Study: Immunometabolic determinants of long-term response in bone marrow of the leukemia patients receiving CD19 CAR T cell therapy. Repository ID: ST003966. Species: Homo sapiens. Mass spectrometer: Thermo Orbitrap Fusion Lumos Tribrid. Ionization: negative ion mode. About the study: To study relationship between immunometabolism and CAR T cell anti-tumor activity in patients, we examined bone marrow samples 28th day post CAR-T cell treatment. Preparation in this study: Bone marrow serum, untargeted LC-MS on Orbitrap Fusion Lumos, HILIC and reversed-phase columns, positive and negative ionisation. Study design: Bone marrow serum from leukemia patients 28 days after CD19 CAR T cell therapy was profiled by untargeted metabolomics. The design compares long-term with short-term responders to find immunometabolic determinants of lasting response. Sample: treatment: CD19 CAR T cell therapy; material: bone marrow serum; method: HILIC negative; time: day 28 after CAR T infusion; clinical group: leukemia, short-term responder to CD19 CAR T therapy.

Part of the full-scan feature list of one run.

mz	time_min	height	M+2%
209.9341	13.35	8.1e4	-
434.8616	13.36	1.2e5	-
114.9340	13.39	1.0e5	-
102.0098	13.42	1.6e5	-
93.0094	13.42	1.5e5	-
195.9058	13.46	9.6e4	-
117.9286	13.47	2.3e5	-
208.9346	13.50	7.0e5	-
173.9575	13.56	1.8e5	-
233.9243	13.57	3.0e5	-
73.0296	13.59	8.3e5	-
294.8884	13.59	1.2e5	-
292.8915	13.60	7.7e5	-
374.8947	13.61	2.2e5	-
258.9574	13.61	1.6e5	-
370.8689	13.61	1.1e5	-
73.0294	13.62	8.7e5	-
293.8911	13.62	1.5e5	-
254.9611	13.64	4.2e5	-
286.9120	13.67	3.2e5	-
256.9610	13.69	1.1e6	-
310.9022	13.69	3.9e5	-
232.9790	13.74	1.6e5	-
154.9474	13.75	4.7e5	-
338.9642	13.78	2.1e5	-
196.9943	13.79	6.2e5	-
311.9017	13.79	7.8e4	-
235.9536	13.80	8.6e4	-
73.0296	13.89	8.7e5	-
282.2520	13.89	1.1e5	-
227.2017	13.93	1.9e5	-
279.2329	13.97	2.1e5	-
73.0296	13.98	8.4e5	-
221.0307	14.28	1.2e5	-
113.9942	14.29	9.5e4	-
173.0042	14.31	8.6e4	-
199.1340	14.32	7.7e4	-
113.9942	14.37	1.4e5	-
113.9942	14.44	1.5e5	-
253.2174	14.46	1.4e5	-
